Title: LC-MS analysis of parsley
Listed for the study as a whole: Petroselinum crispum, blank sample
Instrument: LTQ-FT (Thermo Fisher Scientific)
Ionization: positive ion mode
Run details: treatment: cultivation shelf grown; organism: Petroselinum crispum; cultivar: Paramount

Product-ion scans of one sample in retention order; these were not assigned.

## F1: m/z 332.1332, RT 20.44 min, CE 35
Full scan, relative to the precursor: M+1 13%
m/z (Th): 108.0019 152.0571 170.0426 314.1844
height: 2.5 6.9 8.7 100.0

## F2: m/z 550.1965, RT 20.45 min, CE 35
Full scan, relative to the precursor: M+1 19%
m/z (Th): 222.0318 335.1801 346.2163 402.7651 417.6889 418.3629 451.7159 458.1399 470.1464 475.2292 506.0215 510.9068 532.2127 541.6255
height: 19.1 55.8 24.5 21.4 59.7 18.3 23.4 42.4 17.6 15.9 20.8 35.5 100.0 38.9

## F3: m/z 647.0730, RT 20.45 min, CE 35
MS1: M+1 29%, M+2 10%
m/z (Th): 351.1353 361.0992 420.6958 421.3416 437.2253 439.0479 455.1221 485.2367 601.9828 628.0807 628.9130
height: 15.1 2.8 3.3 7.3 7.9 100.0 46.3 2.6 3.3 2.2 2.0

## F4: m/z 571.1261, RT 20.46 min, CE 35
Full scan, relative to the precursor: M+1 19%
m/z (Th): 321.1608 326.8238 363.0297 379.1771 411.4302 450.8878 453.2925 467.0812 516.6656 534.2040 535.3960 543.1728 553.2756 554.6595
height: 5.7 3.9 18.0 89.3 2.6 2.3 3.2 7.1 3.6 5.9 4.6 2.8 100.0 3.6

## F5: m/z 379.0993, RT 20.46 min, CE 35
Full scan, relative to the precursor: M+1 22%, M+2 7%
m/z (Th): 181.1162 231.0097 247.0700 250.1265 271.0389 277.0750 289.1502 291.0581 313.0990 317.0532 319.1328 333.3428 360.8969 364.4493
height: 10.5 7.6 11.2 6.9 6.2 10.4 10.9 4.8 5.6 6.0 4.9 7.1 100.0 4.7

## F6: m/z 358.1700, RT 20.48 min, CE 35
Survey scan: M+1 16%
m/z (Th): 114.9038 150.0436 163.0097 178.9244 208.8811 226.1033 240.8576 257.8882 258.7581 294.2562 295.0558 339.8633 340.6800
height: 7.4 2.4 2.7 2.7 11.9 2.2 2.2 4.4 34.8 17.2 100.0 10.2 56.3

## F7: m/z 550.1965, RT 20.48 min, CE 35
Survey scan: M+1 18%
m/z (Th): 247.1962 270.3110 298.2523 317.9048 342.1997 358.2434 404.4949 418.7454 445.3098 462.2744 500.4365 504.3243 505.8613 531.9468
height: 27.3 20.3 89.2 25.0 59.6 52.1 27.4 30.7 36.5 33.2 100.0 28.7 38.8 69.1

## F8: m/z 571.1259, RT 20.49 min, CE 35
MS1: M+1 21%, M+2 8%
m/z (Th): 347.3235 363.2042 371.6688 379.1867 394.9517 400.7564 411.3807 425.1587 438.9112 466.8713 491.2244 509.3412 535.0495 553.2390
height: 5.5 9.6 12.0 72.2 6.2 9.5 5.8 25.3 5.3 8.8 8.8 8.8 12.8 100.0

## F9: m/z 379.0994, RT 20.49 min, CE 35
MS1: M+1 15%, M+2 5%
m/z (Th): 180.9650 231.0856 235.0454 243.0368 247.0858 250.1017 274.3152 289.0278 317.1285 333.0482 334.1167 360.2431 361.1531 370.0191
height: 12.9 7.4 10.0 12.3 7.9 5.8 6.2 15.5 6.9 18.4 12.2 8.4 100.0 9.3

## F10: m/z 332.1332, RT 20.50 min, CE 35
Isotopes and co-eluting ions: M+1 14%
m/z (Th): 108.0881 152.0516 153.1580 170.0770 171.0281 314.1721 315.1839
height: 2.6 8.2 2.3 10.4 2.8 100.0 59.1

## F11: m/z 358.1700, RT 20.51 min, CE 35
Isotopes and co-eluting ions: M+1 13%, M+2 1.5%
m/z (Th): 114.9764 150.1125 162.9268 208.8216 226.0911 241.0907 258.0723 258.8101 277.0739 294.2811 294.9373 339.0927 339.8018 340.7545
height: 6.0 3.2 2.7 12.9 2.9 2.0 8.1 33.6 2.3 17.6 100.0 2.1 5.9 52.0

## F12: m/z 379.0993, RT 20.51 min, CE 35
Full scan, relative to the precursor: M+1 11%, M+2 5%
m/z (Th): 181.0555 216.1578 231.0799 243.0685 247.1387 277.0202 289.0168 307.0818 317.2370 330.9537 333.2175 334.1858 360.1991 361.1532
height: 17.6 7.2 9.7 24.3 13.3 6.8 19.0 11.9 10.8 8.2 11.2 17.0 29.5 100.0

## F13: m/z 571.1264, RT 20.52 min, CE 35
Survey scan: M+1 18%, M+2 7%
m/z (Th): 259.0481 315.9385 359.8666 361.2351 363.0615 367.4490 379.1479 388.3976 397.3248 409.0944 507.0213 509.1524 535.1324 553.2041
height: 8.1 3.6 5.9 4.4 28.9 4.2 81.7 3.7 5.0 6.0 3.5 3.4 8.9 100.0

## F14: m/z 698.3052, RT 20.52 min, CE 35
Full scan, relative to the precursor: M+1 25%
m/z (Th): 245.0607 295.3021 323.3117 506.4769 522.1194 530.1682 561.1222 670.4819 691.8132
height: 35.3 23.3 57.2 44.7 26.7 77.3 49.0 100.0 19.5

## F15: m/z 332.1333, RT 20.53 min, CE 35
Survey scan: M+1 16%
m/z (Th): 152.0093 170.0290 314.2440 315.1714
height: 5.7 6.7 100.0 16.0

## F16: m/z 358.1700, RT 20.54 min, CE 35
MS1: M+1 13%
m/z (Th): 114.8885 162.9861 178.8390 208.7872 226.0545 257.9688 258.8347 293.3157 294.8716 339.7346 340.7206
height: 5.8 3.1 3.2 11.0 2.1 3.8 30.6 2.2 100.0 7.3 39.3

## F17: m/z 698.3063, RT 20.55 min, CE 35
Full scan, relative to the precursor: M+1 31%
m/z (Th): 365.5348 563.3088 564.2524
height: 16.7 100.0 80.7

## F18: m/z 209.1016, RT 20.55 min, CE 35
m/z (Th): 144.9438 148.9863 150.0552 151.0694 153.1155 162.9366 165.0462 167.0027 168.0535 177.0946 180.9441 191.0451 193.1750 194.0968
height: 6.7 2.6 21.0 2.6 3.9 100.0 2.6 3.0 11.0 3.6 8.1 22.3 2.8 2.7

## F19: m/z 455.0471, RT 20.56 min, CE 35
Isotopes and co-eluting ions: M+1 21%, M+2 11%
m/z (Th): 307.0825 319.0135 320.9921 349.1183 351.1135 379.1341 393.1612 419.0304 437.0522
height: 2.7 2.6 2.8 14.1 2.5 2.3 6.7 10.6 100.0

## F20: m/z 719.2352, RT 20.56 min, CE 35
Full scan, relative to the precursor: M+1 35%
m/z (Th): 307.2000 349.1760 351.1134 378.9720 422.6620 526.8543 529.0273 553.5372 557.0381 568.4427 587.0870 590.2785 614.9732 659.2852
height: 10.2 10.2 11.9 10.7 16.3 100.0 21.2 48.5 9.3 20.3 28.5 47.3 19.8 9.3

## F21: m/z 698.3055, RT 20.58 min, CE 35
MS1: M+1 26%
m/z (Th): 362.3733 434.3123 499.1990 535.9908 564.1786 565.3879 653.8067
height: 69.6 96.0 79.0 42.2 100.0 29.5 68.3

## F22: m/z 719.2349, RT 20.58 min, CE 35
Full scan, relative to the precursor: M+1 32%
m/z (Th): 358.3769 474.2692 492.9962 526.9056 590.5644 621.3357 675.5994
height: 20.2 60.4 65.2 100.0 79.7 44.7 47.1

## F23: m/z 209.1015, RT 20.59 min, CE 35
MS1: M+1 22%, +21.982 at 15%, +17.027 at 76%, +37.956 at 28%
m/z (Th): 133.1098 145.0629 148.8597 150.0528 150.9751 152.8089 162.9335 168.0266 177.1207 181.1108 191.0738 193.0073
height: 2.0 10.8 2.3 17.6 2.6 3.1 100.0 10.3 5.1 13.6 25.3 4.1

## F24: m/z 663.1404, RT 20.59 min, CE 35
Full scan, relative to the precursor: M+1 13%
m/z (Th): 216.7855 287.1360 395.3310 437.2370 455.0539 470.2213 528.2227 530.1702 531.2809 548.2963 596.2582 599.1346 645.3193 660.8511
height: 3.2 2.7 3.6 4.5 100.0 5.1 3.5 5.7 14.9 3.3 7.4 3.3 4.0 6.6

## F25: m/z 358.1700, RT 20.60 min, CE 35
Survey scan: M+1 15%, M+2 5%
m/z (Th): 114.9666 146.0361 178.9026 197.0657 208.9265 209.9174 254.8414 258.8322 259.8687 294.9072 295.9064 312.9537 313.7851 342.1116
height: 7.2 5.1 5.7 8.7 10.3 11.1 4.3 17.2 28.2 57.5 100.0 6.0 4.8 11.0

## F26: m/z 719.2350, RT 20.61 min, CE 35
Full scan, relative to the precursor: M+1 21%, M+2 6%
m/z (Th): 365.1212 523.1974 525.8393 527.0662 529.0444 543.0055 555.7857 582.8257 612.7485 675.3361 701.0787
height: 25.9 64.1 95.4 36.6 79.9 13.5 92.5 28.0 32.8 100.0 81.8

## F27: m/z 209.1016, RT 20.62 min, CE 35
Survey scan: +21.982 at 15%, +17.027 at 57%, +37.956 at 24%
m/z (Th): 144.9410 149.9863 162.9421 164.9954 168.0568 172.9976 177.0701 180.9807 190.9999 192.2039 193.0013
height: 10.2 7.7 100.0 2.1 14.6 2.8 11.0 7.7 25.7 2.0 6.7

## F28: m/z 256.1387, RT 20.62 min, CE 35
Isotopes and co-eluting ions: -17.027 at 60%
m/z (Th): 98.9333 113.9927 154.9837 215.0712 238.8651
height: 2.6 4.8 15.4 2.2 100.0

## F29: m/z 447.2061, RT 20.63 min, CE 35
m/z (Th): 153.1262 218.9346 239.0039 250.1197 285.1876 314.3109 343.2348 351.0751 352.2623 358.1598 401.2200 411.4970 427.0891 429.3362
height: 30.1 26.3 26.8 47.7 26.5 29.2 100.0 26.5 25.1 55.6 37.3 26.0 23.3 89.2

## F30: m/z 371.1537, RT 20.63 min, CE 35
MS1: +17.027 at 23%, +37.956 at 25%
m/z (Th): 132.0502 133.0567 163.1852 195.0725 239.0043 258.8387 266.2730 267.1503 294.9981 324.7734 353.2525 355.1834
height: 100.0 23.1 2.3 2.2 11.0 2.4 9.8 2.4 3.0 9.7 8.9 6.5
